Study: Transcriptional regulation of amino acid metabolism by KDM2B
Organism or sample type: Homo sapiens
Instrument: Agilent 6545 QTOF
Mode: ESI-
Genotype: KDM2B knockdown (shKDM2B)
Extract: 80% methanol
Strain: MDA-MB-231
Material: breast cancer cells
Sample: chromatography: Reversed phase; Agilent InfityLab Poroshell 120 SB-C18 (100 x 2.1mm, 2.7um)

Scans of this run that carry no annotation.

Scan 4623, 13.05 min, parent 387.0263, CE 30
216.9874 <21>
222.9967 <59>
243.0065 <62>
254.9865 <22>
263.0128 <61>
266.9880 <18>
282.9814 <100>
306.9796 <36>
326.9870 <42>
346.9963 <27>

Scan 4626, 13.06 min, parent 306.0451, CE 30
130.0153 <15>
131.0121 <21>
173.0270 <13>
174.0242 <86>
175.0193 <100>
262.0381 <17>
266.9865 <31>
287.0395 <19>
288.0337 <65>
289.0327 <24>

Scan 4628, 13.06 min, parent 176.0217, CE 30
78.9574 <4>
92.9947 <17>
113.0007 <12>
118.9647 <13>
130.0167 <6>
131.0137 <8>
146.9593 <100>
147.9630 <5>
160.9758 <7>
176.0229 <5>

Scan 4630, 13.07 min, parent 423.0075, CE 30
248.9960 <10>
276.9884 <6>
278.9877 <63>
298.9913 <100>
302.9887 <8>
316.9871 <6>
318.9969 <18>
342.9850 <11>
362.9846 <8>
382.9876 <8>

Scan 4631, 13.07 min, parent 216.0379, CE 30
85.0125 <2>
86.0086 <13>
87.0052 <4>
133.0091 <2>
171.0303 <5>
194.9862 <2>
197.0032 <3>
198.0248 <2>
199.0225 <7>
216.0385 <100>

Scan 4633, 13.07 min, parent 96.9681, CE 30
50.2158 <2>
71.7450 <4>
78.9574 <100>
79.9556 <9>

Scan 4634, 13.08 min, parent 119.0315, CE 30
50.1107 <95>
72.0753 <100>
85.9042 <94>
112.1556 <91>
114.2692 <99>

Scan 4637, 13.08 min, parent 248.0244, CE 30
131.0122 <24>
174.0241 <73>
175.0193 <54>
201.0213 <17>
202.0197 <89>
203.0145 <68>
217.0328 <25>
218.0307 <100>
219.0261 <57>
228.9901 <24>

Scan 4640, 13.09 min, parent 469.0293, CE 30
69.9135 <36>
264.9883 <10>
278.9842 <20>
284.9973 <57>
304.9999 <100>
325.0064 <45>
344.9759 <32>
389.0080 <9>
428.9998 <8>
449.0074 <9>

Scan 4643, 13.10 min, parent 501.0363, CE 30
287.0073 <14>
290.9868 <18>
296.9962 <64>
317.0037 <100>
328.9814 <17>
337.0098 <63>
338.7884 <13>
356.9794 <24>
360.9921 <18>
376.9879 <19>

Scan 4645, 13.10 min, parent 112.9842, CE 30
68.9944 <100>
72.6104 <3>
112.9837 <4>

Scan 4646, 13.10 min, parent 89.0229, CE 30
56.4588 <5>
70.6375 <19>
84.9189 <5>
89.0233 <100>

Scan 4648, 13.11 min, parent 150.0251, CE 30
104.0195 <60>
105.0157 <100>
127.1704 <7>
130.0164 <43>
131.0121 <76>

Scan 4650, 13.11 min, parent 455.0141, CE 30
288.9914 <9>
290.9863 <92>
304.9845 <13>
310.9919 <100>
331.0007 <43>
346.9902 <8>
354.9854 <8>
374.9894 <16>
414.9915 <8>
434.9953 <8>

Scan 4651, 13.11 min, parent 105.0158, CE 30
60.5717 <41>
66.9347 <43>
70.9947 <100>
71.3278 <51>
74.6868 <51>
95.5654 <45>

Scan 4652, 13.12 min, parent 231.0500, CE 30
86.0085 <7>
87.0052 <5>
99.9243 <5>
100.0248 <4>
115.9194 <3>
182.9879 <6>
187.8708 <3>
190.9915 <7>
210.9993 <13>
231.0515 <100>

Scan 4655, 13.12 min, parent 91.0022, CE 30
56.7999 <15>
60.4106 <13>
69.9301 <100>
70.6200 <14>
88.5314 <15>

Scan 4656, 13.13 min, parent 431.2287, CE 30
125.0958 <33>
169.0867 <4>
187.0964 <100>
188.1006 <4>
243.0057 <3>
261.1356 <44>
267.0045 <4>
306.9796 <4>
370.9923 <3>
431.2338 <12>

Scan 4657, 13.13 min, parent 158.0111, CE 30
89.0225 <3>
92.9947 <7>
102.9879 <8>
105.0158 <3>
113.0008 <3>
114.9874 <14>
129.0203 <12>
130.0153 <97>
131.0124 <100>
158.0109 <25>

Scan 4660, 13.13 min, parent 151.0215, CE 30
64.9054 <6>
69.9621 <33>
71.0986 <6>
104.0196 <11>
105.0158 <100>
130.0153 <16>
131.0123 <49>

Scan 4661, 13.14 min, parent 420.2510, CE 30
316.9818 <1>
340.9785 <2>
374.2466 <100>
375.2511 <12>

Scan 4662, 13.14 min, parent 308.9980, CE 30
131.0123 <9>
204.9881 <100>
219.0238 <11>
224.9943 <54>
240.9882 <16>
242.9876 <27>
248.9960 <17>
268.9824 <30>
288.9886 <35>
308.9944 <17>

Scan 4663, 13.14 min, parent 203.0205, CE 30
116.9946 <2>
129.0197 <8>
130.0153 <20>
156.0178 <2>
157.0152 <34>
158.0108 <100>
160.0267 <2>
173.0270 <1>
174.0244 <3>
182.9858 <3>

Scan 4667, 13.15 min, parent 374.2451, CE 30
374.2465 <100>

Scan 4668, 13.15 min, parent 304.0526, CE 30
173.0268 <91>
174.0222 <100>
175.0193 <22>
216.9875 <25>
244.9821 <30>
264.9915 <40>
282.9792 <22>
284.9980 <22>
286.0410 <55>
287.0393 <70>

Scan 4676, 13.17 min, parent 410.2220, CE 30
71.9373 <44>
112.9837 <25>
274.9925 <23>
282.9960 <24>
290.9915 <24>
305.9872 <68>
330.9771 <37>
350.9849 <47>
370.9924 <38>
374.2468 <100>

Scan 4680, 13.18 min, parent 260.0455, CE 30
128.0232 <5>
129.0198 <59>
130.0167 <100>
131.0122 <28>
216.0385 <11>
217.0330 <29>
218.0308 <10>
242.0350 <8>
243.0308 <12>
260.0464 <8>

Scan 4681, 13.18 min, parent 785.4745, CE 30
59.0271 <26>
62.0089 <27>
70.0149 <100>
234.7566 <25>
300.8788 <24>
331.0113 <25>
373.7595 <25>
383.0943 <32>

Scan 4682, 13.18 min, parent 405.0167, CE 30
240.9882 <32>
254.9865 <36>
260.9956 <90>
278.9842 <19>
281.0016 <100>
301.0075 <17>
304.9845 <22>
324.9884 <26>
344.9880 <19>
364.9932 <15>

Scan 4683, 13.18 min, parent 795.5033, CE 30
72.9550 <4>
117.0534 <4>
150.8592 <4>
337.2561 <4>
374.2458 <100>
375.2513 <13>
456.7221 <5>
635.7618 <4>

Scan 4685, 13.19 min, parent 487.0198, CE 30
69.9016 <30>
302.9876 <34>
316.9818 <12>
322.9913 <100>
340.9875 <8>
342.9971 <50>
358.9903 <6>
363.0042 <16>
386.9856 <11>
406.9941 <6>

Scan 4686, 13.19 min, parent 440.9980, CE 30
266.9880 <19>
316.9813 <100>
317.9905 <6>
336.9919 <17>
340.9875 <7>
352.9829 <5>
380.9836 <12>
400.9945 <5>
420.9895 <5>
441.0031 <6>

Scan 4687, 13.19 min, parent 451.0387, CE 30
75.0074 <57>
246.9994 <30>
267.0045 <41>
278.9886 <22>
287.0115 <100>
306.9796 <88>
326.9870 <55>
346.9902 <25>
350.9911 <20>
390.9878 <27>

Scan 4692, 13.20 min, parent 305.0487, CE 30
130.0152 <17>
173.0270 <35>
174.0241 <100>
175.0190 <56>
244.9827 <23>
261.0439 <14>
262.0386 <15>
264.9914 <23>
287.0390 <49>
288.0335 <47>

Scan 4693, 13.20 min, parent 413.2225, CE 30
249.0147 <40>
256.9832 <47>
269.0230 <47>
288.9914 <58>
306.9796 <48>
308.9996 <52>
312.9894 <49>
352.9829 <100>
372.9862 <58>
392.9974 <60>

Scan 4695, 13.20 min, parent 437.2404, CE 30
61.9867 <100>
252.9901 <6>
266.9880 <14>
272.9969 <38>
293.0041 <34>
313.0051 <12>
316.9871 <11>
332.9736 <6>
336.9919 <5>
396.9881 <5>

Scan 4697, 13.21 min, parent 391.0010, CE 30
182.9856 <8>
266.9875 <100>
286.9924 <62>
290.9868 <14>
302.9837 <8>
310.9979 <13>
330.9828 <12>
350.9849 <18>
370.9924 <12>
379.0723 <8>

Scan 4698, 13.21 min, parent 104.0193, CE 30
50.0455 <62>
51.4414 <63>
53.5934 <71>
57.0329 <67>
72.3313 <100>
96.5999 <68>

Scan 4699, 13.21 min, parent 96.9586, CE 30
66.8444 <2>
71.6523 <2>
78.9574 <72>
79.9557 <4>
96.9584 <100>

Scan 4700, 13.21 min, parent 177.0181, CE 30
78.9574 <19>
80.0514 <11>
92.9940 <100>
113.0008 <86>
130.0153 <20>
131.0137 <52>
132.0119 <59>
147.1538 <11>
148.9547 <11>
177.0172 <44>

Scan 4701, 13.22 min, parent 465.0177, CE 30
89.0232 <100>
234.9990 <21>
261.0157 <20>
272.9964 <25>
281.0196 <30>
300.9914 <87>
320.9966 <71>
338.9837 <19>
340.9815 <18>
360.9921 <16>

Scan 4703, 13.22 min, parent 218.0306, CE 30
86.0085 <3>
87.0052 <6>
131.0123 <1>
144.0314 <1>
145.0285 <1>
172.0276 <3>
173.0246 <4>
200.0200 <2>
201.0159 <2>
218.0311 <100>

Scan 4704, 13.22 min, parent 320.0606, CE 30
174.0241 <100>
175.0184 <97>
188.0394 <47>
189.0360 <61>
254.9865 <53>
258.9995 <49>
260.9974 <61>
278.9858 <85>
298.9918 <55>
302.0494 <70>

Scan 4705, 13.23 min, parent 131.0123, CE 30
60.3661 <34>
67.8885 <37>
71.3398 <100>
79.5624 <39>
89.7882 <34>
120.6954 <40>
131.0123 <37>

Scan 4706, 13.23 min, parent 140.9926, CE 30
70.2667 <100>
82.7052 <21>
88.7269 <24>
97.7153 <33>
107.7125 <27>
112.9712 <24>
131.1931 <21>

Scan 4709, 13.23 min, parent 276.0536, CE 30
129.0201 <7>
130.0153 <73>
131.0123 <100>
144.0313 <36>
145.0284 <48>
231.0484 <6>
232.0474 <27>
233.0428 <16>
258.0415 <9>
276.0551 <7>

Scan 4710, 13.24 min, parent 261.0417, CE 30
129.0198 <25>
130.0166 <100>
131.0123 <62>
216.0381 <2>
217.0357 <16>
218.0308 <27>
219.0262 <4>
243.0306 <10>
244.0291 <9>
261.0435 <9>

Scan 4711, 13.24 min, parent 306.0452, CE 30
130.0163 <17>
131.0122 <24>
174.0241 <99>
175.0191 <100>
244.0287 <13>
262.0381 <19>
266.9864 <24>
287.0394 <20>
288.0335 <61>
289.0331 <22>

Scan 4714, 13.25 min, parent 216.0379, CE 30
71.9738 <2>
85.0125 <3>
86.0085 <12>
87.0052 <4>
171.0303 <5>
176.9971 <2>
197.0032 <3>
198.0274 <3>
199.0224 <5>
216.0385 <100>

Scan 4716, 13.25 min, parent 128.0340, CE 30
69.9566 <100>
90.0130 <20>
92.9114 <25>
128.0344 <54>

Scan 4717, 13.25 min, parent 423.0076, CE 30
259.0193 <4>
278.9879 <27>
298.9913 <43>
302.9887 <5>
318.9987 <10>
342.9790 <5>
374.2460 <15>
375.2526 <13>
376.2526 <100>
377.2518 <8>

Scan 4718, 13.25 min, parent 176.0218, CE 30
87.0052 <4>
92.9947 <18>
113.0008 <16>
118.9648 <13>
130.0153 <7>
131.0137 <8>
146.9594 <100>
147.9630 <9>
160.9758 <7>
176.0207 <8>

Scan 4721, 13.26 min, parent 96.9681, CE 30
52.0576 <2>
70.9544 <6>
78.9575 <100>
79.9557 <8>

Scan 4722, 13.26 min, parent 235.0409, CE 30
102.0036 <16>
102.9997 <100>
159.0084 <19>
174.0243 <14>
188.0394 <15>
189.0362 <32>
194.9863 <19>
214.9949 <48>
217.0334 <38>
218.0312 <56>

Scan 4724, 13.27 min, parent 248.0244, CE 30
131.0121 <23>
173.0261 <19>
174.0241 <86>
175.0193 <55>
202.0196 <100>
203.0144 <66>
217.0360 <25>
218.0308 <88>
219.0265 <66>
228.9901 <25>

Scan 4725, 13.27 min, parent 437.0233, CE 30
252.9901 <24>
266.9855 <51>
272.9968 <96>
293.0032 <100>
313.0104 <36>
316.9871 <26>
332.9793 <20>
356.9858 <19>
376.9879 <24>
416.9953 <21>

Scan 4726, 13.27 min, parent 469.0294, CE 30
264.9883 <10>
278.9886 <24>
284.9978 <55>
305.0047 <100>
316.9818 <15>
325.0133 <46>
344.9759 <25>
364.9800 <14>
368.9942 <14>
389.0008 <11>

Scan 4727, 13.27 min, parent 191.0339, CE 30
58.9932 <22>
87.9238 <6>
102.9473 <100>
105.0158 <9>
111.0075 <5>
130.0168 <12>
142.9910 <5>
145.0103 <4>
146.9373 <29>
170.9863 <8>

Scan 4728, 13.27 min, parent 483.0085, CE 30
272.9964 <29>
279.0063 <44>
290.9868 <25>
299.0114 <99>
318.9825 <100>
338.9880 <76>
342.9971 <20>
358.9967 <51>
402.9821 <29>
422.9875 <23>

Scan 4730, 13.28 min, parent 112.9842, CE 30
68.9943 <100>
71.9460 <3>
96.9575 <2>
112.9848 <3>
